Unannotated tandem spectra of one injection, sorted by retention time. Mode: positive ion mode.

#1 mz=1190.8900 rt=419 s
strong (>30%): 786.602 808.584 1190.877
medium (5-30%): 787.607 809.586
weak (<5%): 184.072 625.512 749.515 760.585 761.571 774.592 788.584 788.630 812.616

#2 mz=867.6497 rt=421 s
strong (>30%): 627.534 768.559 809.614
medium (5-30%): 184.073 626.518 682.575 764.447 784.577 807.481 807.515 809.671 811.620 834.612 835.606

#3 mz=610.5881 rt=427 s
strong (>30%): 575.492 610.588
medium (5-30%): 59.064 312.265 338.282 369.349 593.511
weak (<5%): 266.990 283.256 311.269 313.268 337.280 339.286 593.530

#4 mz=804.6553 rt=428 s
strong (>30%): 746.606 804.646
medium (5-30%): 184.073
weak (<5%): 386.277 621.484

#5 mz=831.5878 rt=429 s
strong (>30%): 528.344 773.617 812.620
medium (5-30%): 184.075 185.077 629.553 648.514 648.570 690.548 744.590 772.546 773.570 773.665 812.573

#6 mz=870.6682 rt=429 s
strong (>30%): 812.617
medium (5-30%): 184.073 870.663

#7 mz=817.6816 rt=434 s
strong (>30%): 184.073 759.575 759.631 761.590
medium (5-30%): 185.077 465.346 602.581 634.615 655.608 758.517 758.601 799.680
weak (<5%): 186.080 632.574

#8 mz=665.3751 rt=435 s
strong (>30%): 567.263 623.327 665.373
medium (5-30%): 159.079 215.142 259.072 279.111 297.122 305.034 315.136 361.095 417.159 511.197 605.310

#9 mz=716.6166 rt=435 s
strong (>30%): 339.290 716.611
medium (5-30%): 100.114 356.971 378.277 413.792 414.284 462.302 575.465 575.505 575.535
weak (<5%): 83.088 280.300 390.279

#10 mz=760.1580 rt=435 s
strong (>30%): 184.073
weak (<5%): 125.000 185.074

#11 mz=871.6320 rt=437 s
strong (>30%): 788.617 813.620 871.637
medium (5-30%): 184.073 219.176 784.530 813.665 854.615
weak (<5%): 798.544 811.566 811.633 812.626 812.664

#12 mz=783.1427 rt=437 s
strong (>30%): 184.071 759.647 760.573 760.600
medium (5-30%): 124.996 758.543 762.629 780.536

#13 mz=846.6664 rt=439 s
strong (>30%): 788.617
medium (5-30%): 184.073

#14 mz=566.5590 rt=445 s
strong (>30%): 236.238 548.540
medium (5-30%): 264.270 530.532
weak (<5%): 224.238 254.247 312.330 518.529

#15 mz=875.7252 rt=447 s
strong (>30%): 788.612 817.643
medium (5-30%): 184.073 816.636
weak (<5%): 185.075 776.619

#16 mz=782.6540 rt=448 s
strong (>30%): 184.073 602.587 764.639
medium (5-30%): 262.253 584.577 599.500 620.596 641.577 723.490
weak (<5%): 780.061

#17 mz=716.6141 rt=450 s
strong (>30%): 716.615
medium (5-30%): 100.112 184.076 356.975 378.276 575.493 609.245 609.285
weak (<5%): 325.269 575.467 699.575

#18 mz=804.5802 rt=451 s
strong (>30%): 184.073 621.485 746.606
medium (5-30%): 185.075 359.262 387.292 418.307 663.578 745.471 745.544 773.657 774.557 786.614
weak (<5%): 186.081

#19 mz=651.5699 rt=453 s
strong (>30%): 59.062 534.523 552.543 651.568
medium (5-30%): 100.106 252.272 264.268 550.561 552.526
weak (<5%): 59.085 264.283 282.282 633.604 633.639

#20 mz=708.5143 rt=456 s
strong (>30%): 663.455 708.510
medium (5-30%): 495.263 551.331 607.393 667.235
weak (<5%): 88.079 337.278 439.208 601.503 642.533 651.200

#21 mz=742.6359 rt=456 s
strong (>30%): 100.113 184.073 742.637
medium (5-30%): 337.277 406.314 601.517 627.545 641.509 683.499
weak (<5%): 164.012 480.344 579.527 689.502 724.579

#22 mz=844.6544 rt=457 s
strong (>30%): 786.601
medium (5-30%): 184.074 785.548
weak (<5%): 682.648

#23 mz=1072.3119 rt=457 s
strong (>30%): 1072.311
medium (5-30%): 355.071 371.102 429.080 445.122 503.108
weak (<5%): 281.051 297.079 341.009 415.032 429.100 577.128 1037.244 1037.276

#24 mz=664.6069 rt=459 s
strong (>30%): 565.565 608.396
medium (5-30%): 282.279 299.305 310.313 327.328 440.200 496.268 552.331 607.390 628.610 629.538 646.625 647.538

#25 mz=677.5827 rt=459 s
strong (>30%): 579.537 677.581
medium (5-30%): 59.063 380.291
weak (<5%): 621.319

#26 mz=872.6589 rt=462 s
strong (>30%): 814.686
medium (5-30%): 184.073 813.683 872.650

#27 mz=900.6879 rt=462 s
strong (>30%): 813.680 900.679
medium (5-30%): 184.072
weak (<5%): 781.501 840.592 842.668

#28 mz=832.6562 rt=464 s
strong (>30%): 774.631 832.657
medium (5-30%): 184.072 670.634
weak (<5%): 517.850 612.604 630.620 649.521 652.623 691.601 773.508 792.556 803.115 813.689

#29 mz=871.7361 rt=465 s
strong (>30%): 813.684
medium (5-30%): 184.073 871.733

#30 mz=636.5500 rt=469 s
strong (>30%): 313.274 339.291 601.520 636.559
medium (5-30%): 289.257 337.273 618.619 619.533
weak (<5%): 265.257 271.245 341.303 363.299 537.543 619.588

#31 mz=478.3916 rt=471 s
strong (>30%): 88.114 418.330
medium (5-30%): 88.077 337.281 409.328 418.295
weak (<5%): 278.167 426.317

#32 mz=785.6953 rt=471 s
strong (>30%): 605.605 767.657
medium (5-30%): 184.072 264.268 265.272 587.595 604.600
weak (<5%): 236.237 623.612 644.623

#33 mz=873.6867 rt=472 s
strong (>30%): 815.692
medium (5-30%): 184.073 786.595 814.577 814.685 843.648
weak (<5%): 185.075 690.579 776.590 813.556 835.665

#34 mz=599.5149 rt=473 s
strong (>30%): 599.515
medium (5-30%): 59.063 564.503
weak (<5%): 59.090 184.075 231.103 314.275 433.335 564.518

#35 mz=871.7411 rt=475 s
strong (>30%): 813.682
medium (5-30%): 184.073 871.733

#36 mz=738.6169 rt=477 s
strong (>30%): 282.280 369.351 465.356 467.373 493.390 549.488 580.538 703.571 736.260
medium (5-30%): 280.268 339.294 577.515 579.532 639.608

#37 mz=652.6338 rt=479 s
strong (>30%): 339.286 355.288 379.283 407.316 435.341 575.488 603.531
medium (5-30%): 59.063 519.437 547.488 617.522 617.548 634.594 634.632

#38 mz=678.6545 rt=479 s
strong (>30%): 678.649
medium (5-30%): 59.063 579.588 580.532 580.549 603.627
weak (<5%): 100.115 184.073 197.081 266.279 266.296 561.574 602.572 602.598

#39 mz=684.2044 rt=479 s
strong (>30%): 684.203
medium (5-30%): 221.084 341.017 355.070 429.088
weak (<5%): 147.065 207.033 266.999 281.051 295.104 324.986 400.983 489.053

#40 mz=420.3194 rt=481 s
strong (>30%): 420.321
medium (5-30%): 162.946 264.264 313.009 325.041 385.330 411.314
weak (<5%): 222.020 250.256 268.990 297.011 309.051 321.157 403.156

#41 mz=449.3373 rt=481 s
strong (>30%): 59.063 449.336
medium (5-30%): 350.346 419.803 420.316 428.818
weak (<5%): 100.110 162.954 222.020 264.270 350.328 418.835 419.339 428.300

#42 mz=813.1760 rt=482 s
strong (>30%): 184.073 801.689 802.689 813.172
medium (5-30%): 618.623 640.601 641.606 764.594 765.600 795.665
weak (<5%): 125.000 601.620 753.533 783.618

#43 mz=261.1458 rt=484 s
strong (>30%): 98.976 99.981 140.004 141.002
medium (5-30%): 142.027 158.997 159.036 160.004 160.035 201.065 244.140
weak (<5%): 159.058 201.091 220.094

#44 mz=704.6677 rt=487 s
strong (>30%): 704.664
medium (5-30%): 59.063 184.073
weak (<5%): 100.114 185.076 264.269 369.351 370.355 563.547 604.613 605.610 628.602 686.605 687.574

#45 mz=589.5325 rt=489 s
strong (>30%): 589.532
medium (5-30%): 59.063 369.351 370.355
weak (<5%): 147.117 149.132 221.115 288.274 369.369 389.200 572.471 587.663

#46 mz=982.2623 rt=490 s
strong (>30%): 982.255
medium (5-30%): 355.069 371.101 429.090 445.120
weak (<5%): 223.063 266.995 281.049 297.082 341.018 503.099 519.139 922.612 964.774

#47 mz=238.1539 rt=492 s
strong (>30%): 238.151
medium (5-30%): 84.084 106.063 112.053 137.030 137.068 151.087 154.098 155.077 196.105 196.146 221.157
weak (<5%): 93.073 154.059

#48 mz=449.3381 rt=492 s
strong (>30%): 59.064 419.337
medium (5-30%): 88.115 162.952 350.333 350.343 366.168 366.191 407.219 410.335 410.351 419.317 428.802 428.825

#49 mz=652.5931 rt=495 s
strong (>30%): 339.288 353.303 617.549 652.593
medium (5-30%): 634.608 634.633
weak (<5%): 265.274 266.269 286.280 327.287 365.312 535.527 616.612 634.654

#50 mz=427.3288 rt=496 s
strong (>30%): 427.328
medium (5-30%): 162.946 264.267 418.323
weak (<5%): 100.115 118.929 184.076 222.021 295.213 322.205 383.148 412.326 416.997 418.350

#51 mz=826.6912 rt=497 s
strong (>30%): 184.074 815.702
medium (5-30%): 654.617 778.608
weak (<5%): 816.715

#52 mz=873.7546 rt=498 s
strong (>30%): 815.700
medium (5-30%): 184.073 873.753

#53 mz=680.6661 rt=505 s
strong (>30%): 680.666
medium (5-30%): 59.063 381.300 383.317 663.456
weak (<5%): 407.318 409.331 435.346 551.327 575.503 581.606 603.533 604.602 607.391

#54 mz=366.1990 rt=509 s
strong (>30%): 88.113 279.092 366.201
medium (5-30%): 223.113 241.122 283.179 324.185
weak (<5%): 100.120 139.067 197.089 201.040 224.140 265.121 266.156

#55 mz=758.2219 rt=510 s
strong (>30%): 758.219
medium (5-30%): 184.073 281.052 341.017 429.088 503.107
weak (<5%): 147.064 207.032 221.085 266.997 295.098 326.966 355.069 415.038

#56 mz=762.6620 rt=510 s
strong (>30%): 184.073 645.637 663.644
medium (5-30%): 100.112 278.283 279.286 627.620 644.630 662.647
weak (<5%): 185.078 551.321 607.381 663.462 727.744

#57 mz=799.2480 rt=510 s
strong (>30%): 799.245
medium (5-30%): 59.062 184.072 670.602 760.566 782.557

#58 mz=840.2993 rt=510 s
strong (>30%): 780.625 840.297
medium (5-30%): 100.112 184.077 656.624 657.637 780.553 781.620 782.571
weak (<5%): 656.656

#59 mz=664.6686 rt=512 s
strong (>30%): 646.639
medium (5-30%): 278.285 279.287 280.290 565.566 628.629 629.535
weak (<5%): 59.063 296.297 297.298 608.389 616.629 647.552 647.666

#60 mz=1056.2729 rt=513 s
strong (>30%): 1056.274
medium (5-30%): 355.070 371.101 429.089 445.122
weak (<5%): 223.064 267.002 281.050 297.080 341.018 415.033 503.104 519.139

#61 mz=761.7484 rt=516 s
strong (>30%): 644.634 662.644
medium (5-30%): 184.073 264.268 626.621 761.753
weak (<5%): 185.077 278.283

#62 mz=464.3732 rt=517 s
strong (>30%): 74.097 434.333 464.367
medium (5-30%): 88.116 162.943 321.201 323.163 343.016 381.148 447.137 447.365
weak (<5%): 127.093 338.200 377.240

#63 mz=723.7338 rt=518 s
strong (>30%): 618.619 624.631 723.733
medium (5-30%): 88.113 264.268 369.354 370.355 636.628
weak (<5%): 250.253 282.278 284.293 588.609 600.606 606.619

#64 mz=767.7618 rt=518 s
strong (>30%): 668.651
medium (5-30%): 88.114 132.138 650.641 708.515
weak (<5%): 89.115 264.271 282.275 308.296 310.317 318.309 580.526 626.521 632.651

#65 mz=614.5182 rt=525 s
strong (>30%): 614.517
medium (5-30%): 100.113
weak (<5%): 83.087 252.978 264.267 266.286 278.285 281.016 429.229 551.306 563.341 579.366 579.540 597.461

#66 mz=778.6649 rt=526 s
strong (>30%): 743.618 778.660
medium (5-30%): 88.113 221.047 473.329
weak (<5%): 88.078 100.112 237.042 461.292 489.317 547.468 713.571 725.604 761.630

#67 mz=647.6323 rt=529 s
strong (>30%): 612.593 647.636
medium (5-30%): 332.321 360.352 441.287 591.397 629.631 630.583
weak (<5%): 264.270 369.346 445.376

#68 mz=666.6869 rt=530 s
strong (>30%): 369.352 666.682
medium (5-30%): 59.063 264.266 311.293 630.610 631.551 632.630 648.647 649.587
weak (<5%): 567.563 614.621 631.527 631.582

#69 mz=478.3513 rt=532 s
strong (>30%): 88.114
medium (5-30%): 88.077

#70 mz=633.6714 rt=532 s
strong (>30%): 264.269 265.272 615.623
medium (5-30%): 252.268 253.272 282.279 283.283 603.626
weak (<5%): 368.389 369.391 631.618

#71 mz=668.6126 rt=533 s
strong (>30%): 633.584
medium (5-30%): 339.293 341.310 369.339 395.356 650.648 650.681
weak (<5%): 88.113 313.271 313.279 397.376 651.588

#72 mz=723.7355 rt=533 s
strong (>30%): 632.634 723.730
medium (5-30%): 74.099 264.268 650.639
weak (<5%): 88.113 282.278 369.359 370.364 608.569 635.632 636.637 663.452 721.420

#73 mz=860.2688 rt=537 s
strong (>30%): 860.268
medium (5-30%): 184.071 547.465 563.474 573.483 589.484 759.572 760.598 787.605 800.448 825.706 838.655 843.681 843.717

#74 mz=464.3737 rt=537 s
strong (>30%): 74.098 464.378
medium (5-30%): 377.212 429.100 447.118
weak (<5%): 88.112 343.008 413.819 447.109 447.198 447.361

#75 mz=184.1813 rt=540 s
strong (>30%): 82.999 84.085 101.108 124.027 143.056
medium (5-30%): 59.064 101.012 101.951 127.084 156.077

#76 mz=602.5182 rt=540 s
strong (>30%): 88.113 602.516
medium (5-30%): 88.076
weak (<5%): 212.135 252.260 262.260 503.263 537.267

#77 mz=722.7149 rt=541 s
strong (>30%): 722.714
medium (5-30%): 59.063 425.363 449.366 575.503 623.654
weak (<5%): 451.379 463.379 561.495 605.641 607.571 622.652 646.657 704.700

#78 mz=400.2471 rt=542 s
strong (>30%): 88.113 400.249
medium (5-30%): 74.099 88.077 257.960 339.977
weak (<5%): 89.064 100.113 174.096 241.141 258.121 322.215 341.159

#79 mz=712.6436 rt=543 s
strong (>30%): 712.635
medium (5-30%): 494.430 495.432 523.463
weak (<5%): 369.353 412.349 413.355 439.372 440.384 441.384 466.401 467.397 493.421 522.459

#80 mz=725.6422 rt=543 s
strong (>30%): 725.633
medium (5-30%): 59.063 666.490
weak (<5%): 74.095 335.123 542.483 634.658 652.660 652.683 665.463 707.589 723.329

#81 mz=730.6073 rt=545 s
strong (>30%): 369.352
medium (5-30%): 184.074 367.335 695.581
weak (<5%): 88.113 161.134 163.147 243.213 257.225 327.234 337.272 665.410 672.615 713.486

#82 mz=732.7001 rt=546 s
strong (>30%): 732.697
medium (5-30%): 88.113 184.073
weak (<5%): 337.275 369.354 370.355 371.360 435.385 463.399 547.327 645.595 697.616 715.656 730.349

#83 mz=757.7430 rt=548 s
strong (>30%): 100.113 757.743
medium (5-30%): 83.087 697.585
weak (<5%): 55.057 337.241 338.245 755.323

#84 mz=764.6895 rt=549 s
strong (>30%): 764.689
medium (5-30%): 100.113 682.628
weak (<5%): 83.087 184.074 343.258 369.351 579.535 679.615 681.617 702.603 704.602 746.689

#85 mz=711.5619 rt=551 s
strong (>30%): 411.345 412.352 438.366 578.524 711.560
medium (5-30%): 343.220 369.351 370.354 410.335 437.360 550.486 577.513 606.556 693.695

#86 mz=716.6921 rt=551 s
strong (>30%): 716.691
medium (5-30%): 59.063
weak (<5%): 337.268 609.260

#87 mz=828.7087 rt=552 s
strong (>30%): 184.073 680.614 768.580 811.621
medium (5-30%): 74.099 100.112 509.448 599.506 621.485 645.480 724.662 763.505 769.482 810.682

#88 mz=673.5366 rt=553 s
strong (>30%): 638.619
medium (5-30%): 358.339 369.360 574.397 640.645 656.623
weak (<5%): 184.072 283.225 639.616

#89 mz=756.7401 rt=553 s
strong (>30%): 337.244 696.587 756.737
medium (5-30%): 100.113 184.073
weak (<5%): 83.088 397.289 416.306 636.553 697.476 754.185 754.285

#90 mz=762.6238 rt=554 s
strong (>30%): 463.378 465.394 491.411 573.488 601.518 680.623
medium (5-30%): 184.073 489.394 517.424 519.441 545.456 547.474 575.503 745.637

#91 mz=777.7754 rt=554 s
strong (>30%): 660.665 678.675 777.778
medium (5-30%): 264.268 642.656
weak (<5%): 292.300

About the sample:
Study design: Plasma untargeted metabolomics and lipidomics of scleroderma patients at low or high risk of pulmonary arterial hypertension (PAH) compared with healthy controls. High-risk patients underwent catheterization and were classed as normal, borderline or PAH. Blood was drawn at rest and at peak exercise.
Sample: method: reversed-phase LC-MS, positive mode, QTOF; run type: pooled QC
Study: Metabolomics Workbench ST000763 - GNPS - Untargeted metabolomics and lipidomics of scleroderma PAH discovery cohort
